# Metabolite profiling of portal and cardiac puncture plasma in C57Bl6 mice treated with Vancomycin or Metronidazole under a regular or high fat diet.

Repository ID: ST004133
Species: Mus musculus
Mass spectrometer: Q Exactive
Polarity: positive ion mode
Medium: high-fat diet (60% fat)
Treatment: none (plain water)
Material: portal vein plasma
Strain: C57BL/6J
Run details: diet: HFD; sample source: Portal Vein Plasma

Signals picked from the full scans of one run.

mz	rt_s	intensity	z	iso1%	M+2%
205.115	524	2.0e5	-	-	-
226.103	524	7.3e5	-	-	-
562.339	524	3.2e5	-	-	-
129.065	524	3.4e5	-	-	-
205.120	525	1.1e6	-	-	-
100.111	525	3.0e5	-	-	-
152.032	525	1.9e5	-	-	-
330.146	525	1.8e5	-	-	-
248.147	525	8.8e5	-	-	-
115.122	525	2.4e5	-	-	-
272.206	526	3.1e5	-	-	-
206.044	526	2.1e5	-	-	-
262.163	526	1.1e6	1	16	-
166.052	527	1.2e6	1	6	-
84.959	527	6.2e5	-	-	-
606.365	527	1.1e6	2	72	-
104.106	528	9.8e5	1	7	-
162.111	528	1.2e6	-	-	-
135.101	528	2.6e5	-	-	-
132.138	528	2.1e5	-	-	-
102.127	529	1.3e6	-	-	-
84.959	529	1.8e6	-	-	-
128.018	529	1.2e6	-	-	-
257.975	529	2.6e5	1	15	-
102.033	529	3.8e5	-	-	-
221.168	530	2.7e5	2	37	-
208.038	530	1.6e6	-	-	-
111.038	530	5.9e5	-	-	-
280.991	530	2.8e5	1	14	-
162.006	531	2.2e5	-	-	-
239.965	531	2.3e5	1	7	-
90.525	531	2.1e5	-	-	-
584.352	531	3.3e5	2	89	-
102.033	532	8.7e5	1	12	-
171.004	532	4.3e5	-	-	-
170.957	532	2.7e5	-	-	-
282.903	532	1.9e5	-	-	-
122.546	532	8.5e5	-	-	-
152.946	532	8.3e5	-	-	-
296.968	532	4.4e5	-	-	-
99.531	532	4.4e5	-	-	-
217.103	532	2.0e5	-	-	-
171.185	533	8.4e5	-	-	-
176.127	533	1.8e5	-	-	-
111.038	533	9.4e5	-	-	-
94.045	533	2.2e5	-	-	-
214.916	533	4.0e5	-	-	-
185.022	534	1.8e6	-	-	-
255.942	534	7.1e5	-	-	-
323.215	534	3.8e5	-	-	-
629.380	534	3.6e5	-	-	-
184.093	534	2.0e6	1	8	-
129.978	534	5.0e5	-	-	-
75.099	534	4.7e5	-	-	-
232.927	534	3.9e5	-	-	-
300.200	534	1.9e5	-	-	-
200.067	534	4.7e5	-	-	-
220.933	534	2.2e5	-	-	-
248.147	535	2.4e6	-	-	-
193.973	535	7.3e5	-	-	-
628.377	535	1.4e6	2	57	-
273.953	535	5.9e5	-	-	-
142.026	535	4.0e5	-	-	-
141.065	535	1.5e6	-	-	-
90.525	535	2.9e5	-	-	-
99.531	535	4.0e5	-	-	-
117.138	535	1.9e5	-	-	-
249.151	536	2.8e5	-	-	-
102.127	537	1.4e6	-	-	-
118.086	537	8.8e5	-	-	-
243.181	537	8.0e5	2	30	-
84.959	538	2.0e6	-	-	-
176.164	538	5.6e5	1	14	-
171.148	538	6.7e5	-	-	-
104.106	539	5.7e5	-	-	-
341.289	539	4.6e5	1	24	-
173.078	539	4.0e5	-	-	-
102.127	540	1.4e6	-	-	-
138.054	540	3.2e5	-	-	-
606.867	540	2.0e5	1	16	-
119.089	540	5.4e5	-	-	-
650.391	542	9.6e5	2	65	-
127.122	542	5.4e5	1	8	-
258.149	544	2.1e6	1	11	-
126.054	545	2.2e5	-	-	-
119.083	545	1.7e6	-	-	-
273.119	545	3.6e5	-	-	-
156.041	545	1.2e6	-	-	-
294.211	545	6.4e5	1	20	-
140.999	546	3.9e5	-	-	-
102.127	546	1.3e6	-	-	-
277.204	546	3.2e5	-	-	-
146.979	547	2.4e5	-	-	-
159.123	548	2.4e6	1	7	-
141.113	548	5.0e5	1	9	-
672.905	548	4.6e5	2	60	-
628.879	548	2.4e5	-	-	-
672.404	549	7.1e5	-	-	-
278.217	550	3.4e5	1	14	-
119.089	550	1.4e6	-	-	-
245.074	551	2.8e5	-	-	-
102.127	552	1.2e6	-	-	-
243.181	552	2.0e5	-	-	-
163.132	552	7.9e5	-	-	-
140.105	552	7.6e5	-	-	-
112.086	553	3.8e5	-	-	-
229.117	553	3.6e5	1	12	-
162.112	553	1.7e6	-	-	-
174.134	554	6.4e5	1	9	-
162.112	555	1.6e6	-	-	-
241.029	555	7.8e5	1	7	-
650.391	555	3.1e5	2	61	-
140.606	556	9.8e5	-	-	-
95.060	556	3.5e5	1	9	-
140.603	556	2.6e5	-	-	-
279.202	556	7.5e5	1	12	-
84.959	556	5.4e5	-	-	-
110.581	556	2.1e5	-	-	-
292.196	557	2.0e6	1	11	-
197.100	557	7.3e5	1	8	-
176.115	557	7.2e5	1	6	-
694.415	557	5.2e5	2	78	-
468.956	557	2.6e5	-	-	-
162.112	557	1.7e6	-	-	-
349.228	557	7.7e5	1	14	-
287.140	558	1.1e6	1	16	5
132.101	558	5.7e5	1	7	-
130.097	558	2.7e5	-	-	-
144.101	559	2.4e5	1	11	-
84.959	559	5.2e5	-	-	-
189.134	560	2.5e5	1	8	-
112.086	561	1.0e6	-	-	-
240.028	561	1.8e5	-	-	-
110.071	561	5.9e5	-	-	-
157.073	561	1.8e5	-	-	-
116.070	562	4.4e5	-	-	-
110.071	562	5.8e5	-	-	-
672.404	562	3.1e5	1	27	-
148.042	563	3.6e5	1	7	5
178.058	563	1.3e6	-	-	-
102.127	563	1.2e6	-	-	-
115.086	564	1.2e6	-	-	-
716.429	564	3.5e5	2	77	-
672.905	564	1.8e5	-	-	-
89.107	565	5.0e5	-	-	-
167.012	565	2.3e6	-	-	-
115.086	565	1.4e6	1	5	-
212.102	565	4.0e5	1	11	-
483.632	565	2.9e5	-	-	-
155.078	565	6.1e5	-	-	-
70.065	565	2.2e5	-	-	-
483.966	566	2.1e5	-	-	-
89.107	566	1.0e6	-	-	-
72.080	567	9.0e5	-	-	-
158.026	568	9.9e5	-	-	-
118.086	569	1.2e6	-	-	-
115.086	569	8.8e5	-	-	-
129.101	570	9.1e5	-	-	-
147.104	570	4.2e5	-	-	-
221.148	570	3.8e5	1	11	-
84.959	570	3.8e5	-	-	-
131.089	571	2.1e6	1	2	-
102.127	571	1.1e6	-	-	-
231.064	571	4.1e5	-	-	-
694.416	571	2.2e5	1	35	-
84.080	572	2.0e6	1	6	-
129.102	572	1.8e6	1	6	-
185.068	572	3.4e5	-	-	-
148.109	572	9.8e5	-	-	-
191.076	572	5.8e5	1	4	-
738.442	572	2.2e5	1	54	-
498.307	572	3.6e5	3	75	-
132.076	572	3.2e5	-	-	-
170.091	573	6.8e5	1	9	-
226.115	573	3.7e5	1	11	-
135.101	573	3.0e5	-	-	-
738.943	573	2.1e5	-	-	-
118.086	573	1.0e6	-	-	-
204.133	573	8.8e5	1	8	-
205.154	574	2.4e5	-	-	-
217.153	574	1.8e5	-	-	-
102.127	575	1.2e6	-	-	-
126.102	575	1.2e6	-	-	-
246.154	576	4.0e5	1	11	-
167.012	577	1.9e6	-	-	-
81.017	578	1.8e5	-	-	-
118.086	578	5.2e5	-	-	-
127.099	578	2.7e5	1	7	-
127.105	578	1.7e6	1	3	-
109.075	578	1.1e6	-	-	-
127.099	579	2.7e5	-	-	-
188.127	580	9.0e5	1	10	-
512.982	580	3.6e5	3	74	-
84.959	580	3.0e5	-	-	-
127.105	580	1.1e6	1	3	-
191.138	580	5.8e5	1	10	-
75.099	580	4.0e5	-	-	-
167.012	581	1.7e6	-	-	-
144.101	581	6.3e5	-	-	-
122.071	581	7.5e5	1	6	-
